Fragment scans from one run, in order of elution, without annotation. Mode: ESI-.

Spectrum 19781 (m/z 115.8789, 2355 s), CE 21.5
'99.9243','100'
'115.8814','6'

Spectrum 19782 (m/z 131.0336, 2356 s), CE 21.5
'113.9248','100'
'99.9244','97'
'87.0437','40'
'131.0334','19'
'87.0358','12'
'93.0381','12'

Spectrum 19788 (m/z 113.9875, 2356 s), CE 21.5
'69.9976','100'
'68.9942','97'
'97.9297','79'
'113.9875','29'
'108.8716','11'

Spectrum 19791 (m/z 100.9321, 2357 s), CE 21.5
'100.9321','100'
'83.9290','1'

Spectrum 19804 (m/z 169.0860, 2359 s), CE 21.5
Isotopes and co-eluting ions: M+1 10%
'125.0956','100'
'169.0860','29'
'103.9432','9'
'125.0586','9'
'52.9632','9'

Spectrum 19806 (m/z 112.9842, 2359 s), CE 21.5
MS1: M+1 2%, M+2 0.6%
'68.9942','100'
'112.9841','10'

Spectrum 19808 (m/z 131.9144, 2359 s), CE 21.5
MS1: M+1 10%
'115.9193','100'
'99.9243','11'
'70.1857','7'
'70.1813','5'
'100.9320','4'

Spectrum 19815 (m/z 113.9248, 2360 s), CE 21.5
'113.9248','100'
'68.9942','15'
'69.9975','14'
'97.9298','10'

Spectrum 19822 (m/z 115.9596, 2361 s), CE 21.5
'99.9243','100'
'115.9594','7'

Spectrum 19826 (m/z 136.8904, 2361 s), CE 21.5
'136.8904','100'
'70.0037','31'
'69.9995','12'
'93.0330','11'
'93.0440','7'
'59.0619','3'

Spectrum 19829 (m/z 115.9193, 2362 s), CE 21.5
'115.9193','100'
'99.9243','11'
'71.0296','2'

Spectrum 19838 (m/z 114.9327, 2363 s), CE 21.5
'114.9327','100'
'99.9242','76'
'97.9298','11'
'68.9941','6'

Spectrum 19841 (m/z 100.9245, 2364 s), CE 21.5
'100.9321','100'
'100.9245','40'
'99.9243','36'
'100.9614','1'
'101.0229','1'

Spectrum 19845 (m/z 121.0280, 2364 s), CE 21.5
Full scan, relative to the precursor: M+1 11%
'121.0280','100'
'71.1762','25'
'71.1722','15'
'67.2730','8'
'113.7783','7'
'57.3999','6'

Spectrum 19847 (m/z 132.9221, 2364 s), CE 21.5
'115.9193','100'
'132.9221','21'
'100.9320','6'
'116.9194','5'
'70.0876','3'
'70.0833','2'

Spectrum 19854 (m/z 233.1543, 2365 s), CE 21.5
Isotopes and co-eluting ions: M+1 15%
'233.1543','100'
'71.1761','10'
'188.9406','4'
'83.0486','3'
'86.6828','2'
'59.1682','2'
'57.3757','2'
'55.2150','2'
'83.4829','2'

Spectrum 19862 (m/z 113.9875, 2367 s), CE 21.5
'68.9942','100'
'69.9974','97'
'97.9296','70'
'113.9873','20'
'100.9334','10'
'82.8929','10'

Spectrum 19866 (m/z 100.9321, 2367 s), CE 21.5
'100.9321','100'
'100.9245','40'
'99.9243','35'
'100.9022','1'
'100.9645','1'

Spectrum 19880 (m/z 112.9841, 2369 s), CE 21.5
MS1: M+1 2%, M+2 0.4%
'68.9942','100'
'112.9842','11'

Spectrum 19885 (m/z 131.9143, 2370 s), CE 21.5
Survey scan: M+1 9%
'115.9193','100'
'99.9243','12'
'100.9320','6'
'71.0657','5'
'71.0615','2'

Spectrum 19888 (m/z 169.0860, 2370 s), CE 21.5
'125.0956','100'
'169.0863','24'
'153.0970','9'
'71.0916','8'

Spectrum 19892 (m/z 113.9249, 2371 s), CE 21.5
'113.9248','100'
'68.9942','16'
'69.9974','14'
'97.9299','9'
'104.0094','1'

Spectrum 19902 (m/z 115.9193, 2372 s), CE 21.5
'115.9193','100'
'99.9243','10'
'70.9959','2'

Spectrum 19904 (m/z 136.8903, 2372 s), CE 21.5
'136.8905','100'
'93.0329','10'
'93.0443','4'
'58.9703','3'
'66.0891','3'

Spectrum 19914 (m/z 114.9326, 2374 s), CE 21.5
'114.9326','100'
'99.9242','67'
'97.9298','8'
'68.9941','8'
'87.8847','2'
'107.8733','2'

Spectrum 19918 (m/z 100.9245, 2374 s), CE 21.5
'100.9321','100'
'100.9245','44'
'99.9243','39'
'100.9682','1'

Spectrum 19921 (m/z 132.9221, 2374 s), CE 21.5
'115.9193','100'
'132.9221','20'
'100.9321','5'
'116.9196','4'

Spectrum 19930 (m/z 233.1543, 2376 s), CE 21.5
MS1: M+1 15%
'233.1542','100'
'69.9966','19'
'188.9413','4'
'83.0486','2'
'53.0213','2'
'80.0643','2'

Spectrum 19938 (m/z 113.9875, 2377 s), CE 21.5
'68.9943','100'
'69.9975','78'
'97.9296','69'
'113.9876','16'

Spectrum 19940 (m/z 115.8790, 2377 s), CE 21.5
'99.9243','100'
'115.8777','6'

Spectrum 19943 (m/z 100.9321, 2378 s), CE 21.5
'100.9321','100'
'83.9295','1'

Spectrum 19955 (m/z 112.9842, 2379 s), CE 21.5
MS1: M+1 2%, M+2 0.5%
'68.9942','100'
'112.9841','10'

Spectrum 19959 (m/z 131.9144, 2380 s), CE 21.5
'115.9193','100'
'99.9244','12'
'100.9322','6'

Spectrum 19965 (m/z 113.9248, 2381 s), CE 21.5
'113.9248','100'
'68.9942','15'
'69.9976','15'
'97.9297','12'

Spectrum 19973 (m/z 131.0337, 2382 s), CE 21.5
'113.9247','100'
'99.9243','81'
'87.0434','40'
'85.0642','10'
'131.0334','9'
'90.8937','8'

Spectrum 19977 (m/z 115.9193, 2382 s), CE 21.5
'115.9193','100'
'99.9242','10'
'70.7971','2'

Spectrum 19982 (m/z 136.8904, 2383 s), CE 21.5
'136.8905','100'
'93.0330','7'
'95.9082','3'
'92.9574','3'

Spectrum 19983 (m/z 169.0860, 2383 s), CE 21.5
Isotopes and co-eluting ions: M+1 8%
'125.0956','100'
'169.0854','36'
'129.0540','10'
'71.9450','9'
'90.1044','9'
'118.9955','8'
'102.0135','8'

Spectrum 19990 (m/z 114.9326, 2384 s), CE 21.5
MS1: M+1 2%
'114.9326','100'
'99.9242','54'
'97.9296','7'
'68.9941','7'
'51.0821','2'

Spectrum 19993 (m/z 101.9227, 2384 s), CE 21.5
'99.9243','100'
'101.9226','43'

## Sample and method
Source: Solanum lycopersicum
Instrument: Thermo Q Exactive Plus Orbitrap
Study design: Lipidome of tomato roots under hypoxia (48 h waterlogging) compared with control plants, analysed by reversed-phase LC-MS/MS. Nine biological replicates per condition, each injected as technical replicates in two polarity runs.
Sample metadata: material: roots; treatment: control (no waterlogging); strain: Moneymaker; method: C30 reversed phase, negative mode; extract: isopropanol/chloroform/methanol lipid extraction
Title: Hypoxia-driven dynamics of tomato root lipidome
